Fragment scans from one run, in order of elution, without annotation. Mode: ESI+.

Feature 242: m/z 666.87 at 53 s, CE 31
[
658.49: 100
648.45: 19
647.34: 49
579.88: 65
568.74: 15
568.10: 58
549.35: 9
532.16: 35
486.85: 63
476.04: 27
446.07: 14
369.06: 15
288.88: 18
271.11: 13
]

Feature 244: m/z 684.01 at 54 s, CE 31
[
666.78: 86
648.39: 81
555.19: 27
539.79: 49
538.93: 61
487.08: 17
486.42: 100
429.04: 54
396.68: 11
358.43: 58
355.20: 50
341.02: 28
329.86: 39
324.96: 41
]

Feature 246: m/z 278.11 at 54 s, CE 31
[
260.10: 100
]

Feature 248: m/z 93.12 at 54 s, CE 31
[
75.15: 100
57.09: 8
]

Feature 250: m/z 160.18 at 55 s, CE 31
[
143.12: 1
142.14: 2
114.09: 1
102.16: 4
101.11: 100
83.04: 6
61.18: 2
60.14: 70
55.17: 2
]

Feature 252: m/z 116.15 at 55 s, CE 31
[
116.16: 1
98.12: 3
97.08: 6
73.15: 1
70.10: 100
]

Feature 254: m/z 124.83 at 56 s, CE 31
[
125.14: 7
108.07: 8
107.14: 100
105.99: 12
97.15: 42
96.11: 8
95.03: 6
83.10: 6
82.11: 10
81.10: 12
79.19: 5
69.17: 11
68.09: 16
57.10: 3
]

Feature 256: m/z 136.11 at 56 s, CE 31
[
136.10: 100
119.14: 7
118.06: 12
117.30: 12
113.63: 3
109.18: 4
108.10: 7
107.20: 50
93.05: 11
90.15: 8
89.15: 54
79.09: 8
73.29: 5
56.94: 3
]

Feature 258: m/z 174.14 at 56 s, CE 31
[
155.84: 13
155.12: 3
114.08: 100
112.13: 4
70.11: 5
]

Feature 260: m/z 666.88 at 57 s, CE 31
[
648.55: 27
647.69: 72
607.92: 53
589.20: 70
568.13: 23
504.19: 66
486.18: 30
471.35: 23
385.16: 70
374.89: 60
341.38: 90
324.90: 100
]

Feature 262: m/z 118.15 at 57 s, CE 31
[
72.11: 100
]

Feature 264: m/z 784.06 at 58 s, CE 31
[
666.83: 7
648.85: 13
648.14: 3
504.75: 7
504.08: 2
503.39: 1
486.68: 69
486.00: 17
451.02: 1
450.39: 1
342.72: 4
324.95: 100
289.03: 6
270.95: 6
]

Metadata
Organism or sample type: Rattus norvegicus
MS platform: Thermo Q Exactive Orbitrap
Material: brain tissue
Method: positive mode, reversed phase C18-PFP
Sample: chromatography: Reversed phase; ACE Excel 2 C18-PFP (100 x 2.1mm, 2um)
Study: Cocaine administration and withdrawal
Accession: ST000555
